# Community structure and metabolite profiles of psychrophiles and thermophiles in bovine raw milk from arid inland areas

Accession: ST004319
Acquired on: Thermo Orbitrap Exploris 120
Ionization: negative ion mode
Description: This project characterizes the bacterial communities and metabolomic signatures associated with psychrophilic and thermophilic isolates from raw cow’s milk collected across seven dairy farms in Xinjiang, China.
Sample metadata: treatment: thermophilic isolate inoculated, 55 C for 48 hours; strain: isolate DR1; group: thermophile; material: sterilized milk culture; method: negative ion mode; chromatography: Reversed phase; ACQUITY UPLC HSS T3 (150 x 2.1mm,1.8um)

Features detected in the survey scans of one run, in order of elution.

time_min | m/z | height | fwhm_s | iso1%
6.96 | 686.4794 | 1.8e5 | 14 | -
6.96 | 629.3871 | 1.4e5 | 3 | -
6.96 | 897.5664 | 1.4e5 | 2 | -
6.96 | 333.2658 | 2.1e5 | 3 | -
6.96 | 583.1219 | 2.0e5 | 1 | -
6.96 | 396.3939 | 1.4e5 | 16 | -
6.96 | 137.8924 | 1.3e5 | 2 | -
6.97 | 524.3352 | 2.2e5 | 10 | -
6.97 | 698.3892 | 1.8e5 | 8 | -
6.97 | 582.8835 | 1.8e5 | 12 | -
6.97 | 116.9235 | 2.5e5 | 10 | -
6.97 | 744.6385 | 2.4e5 | 35 | -
6.97 | 715.6310 | 1.9e5 | 33 | -
6.97 | 509.4229 | 1.8e5 | 1 | -
6.97 | 700.1710 | 1.6e5 | 6 | -
6.97 | 594.3788 | 1.6e5 | 10 | -
6.97 | 473.8751 | 1.5e5 | 7 | -
6.97 | 760.5229 | 1.4e5 | 2 | -
6.98 | 740.5267 | 1.6e5 | 3 | -
6.98 | 482.3351 | 1.5e5 | 6 | -
6.98 | 771.5257 | 1.4e5 | 2 | -
6.98 | 575.1112 | 1.3e5 | 2 | -
6.99 | 560.4376 | 2.1e5 | 1 | -
6.99 | 817.5753 | 1.7e5 | 6 | -
6.99 | 587.1268 | 1.6e5 | 6 | -
6.99 | 813.3396 | 1.6e5 | 2 | -
6.99 | 509.1721 | 1.5e5 | 2 | -
6.99 | 698.6322 | 1.3e5 | 4 | -
6.99 | 835.5359 | 2.4e5 | 17 | -
6.99 | 833.5225 | 2.2e5 | 20 | -
6.99 | 298.2480 | 1.6e5 | 6 | -
6.99 | 738.5091 | 1.4e5 | 2 | -
6.99 | 325.2760 | 1.4e5 | 3 | -
6.99 | 877.7168 | 1.3e5 | 3 | -
7.00 | 685.4837 | 2.2e5 | 19 | -
7.00 | 537.3643 | 1.9e5 | 1 | -
7.00 | 406.3082 | 1.7e5 | 18 | -
7.00 | 887.5657 | 1.6e5 | 6 | -
7.00 | 355.2429 | 1.6e5 | 2 | -
7.00 | 856.6088 | 1.4e5 | 6 | -
7.00 | 915.7176 | 1.4e5 | 2 | -
7.00 | 701.6157 | 1.3e5 | 3 | -
7.00 | 207.0518 | 1.2e5 | 2 | -
7.00 | 658.4752 | 2.0e5 | 3 | -
7.00 | 344.7467 | 1.8e5 | 2 | -
7.00 | 433.2643 | 1.4e5 | 4 | -
7.00 | 614.3959 | 1.4e5 | 2 | -
7.00 | 863.5646 | 1.3e5 | 2 | -
7.00 | 519.4114 | 1.2e5 | 2 | -
7.01 | 294.1803 | 1.8e5 | 31 | -
7.01 | 744.5559 | 1.3e5 | 6 | -
7.01 | 487.2524 | 1.3e5 | 3 | -
7.01 | 877.5105 | 2.2e5 | 21 | -
7.01 | 735.4861 | 1.5e5 | 5 | -
7.01 | 447.0848 | 1.5e5 | 15 | -
7.02 | 580.3411 | 2.5e5 | 3 | -
7.02 | 397.2032 | 2.3e5 | 12 | -
7.02 | 611.1168 | 1.9e5 | 22 | -
7.02 | 741.5113 | 1.7e5 | 1 | -
7.02 | 453.2729 | 1.7e5 | 3 | -
7.02 | 605.4086 | 1.5e5 | 3 | -
7.02 | 598.5079 | 1.5e5 | 6 | -
7.02 | 585.3000 | 1.3e5 | 8 | -
7.02 | 757.3568 | 1.3e5 | 3 | -
7.02 | 629.5206 | 1.3e5 | 5 | -
7.02 | 716.1611 | 1.3e5 | 3 | -
7.03 | 823.5388 | 2.4e5 | 3 | -
7.03 | 839.5009 | 2.2e5 | 2 | -
7.03 | 648.4932 | 2.0e5 | 1 | -
7.03 | 641.2018 | 1.5e5 | 4 | -
7.03 | 662.2803 | 1.2e5 | 3 | -
7.03 | 419.3211 | 2.0e5 | 1 | -
7.03 | 479.3582 | 1.9e5 | 7 | -
7.03 | 327.1132 | 1.2e5 | 3 | -
7.04 | 715.1309 | 1.5e5 | 12 | -
7.04 | 462.0999 | 1.6e5 | 9 | -
7.04 | 791.3836 | 1.6e5 | 3 | -
7.04 | 772.5413 | 1.4e5 | 1 | -
7.04 | 983.7259 | 1.1e5 | 3 | -
7.05 | 672.5808 | 2.5e5 | 28 | 41
7.05 | 734.5086 | 1.9e5 | 23 | -
7.05 | 756.5546 | 1.7e5 | 13 | -
7.05 | 873.6408 | 1.5e5 | 6 | -
7.05 | 772.1010 | 1.4e5 | 7 | -
7.05 | 582.1439 | 1.3e5 | 2 | -
7.05 | 767.5447 | 1.2e5 | 2 | -
7.05 | 962.7541 | 1.1e5 | 1 | -
7.05 | 508.3517 | 1.0e5 | 2 | -
7.05 | 954.7494 | 1.5e5 | 7 | -
7.05 | 687.5031 | 1.5e5 | 5 | -
7.05 | 977.7408 | 1.4e5 | 5 | -
7.05 | 511.0980 | 1.4e5 | 4 | -
7.06 | 750.5405 | 1.8e5 | 9 | -
7.06 | 325.2182 | 1.7e5 | 1 | -
7.06 | 842.5934 | 1.1e5 | 2 | -
7.07 | 686.5080 | 2.5e5 | 2 | -
7.07 | 700.4170 | 1.6e5 | 6 | -
7.07 | 132.8683 | 1.6e5 | 7 | -
7.07 | 735.5191 | 1.4e5 | 6 | -
7.07 | 519.0686 | 1.3e5 | 1 | -
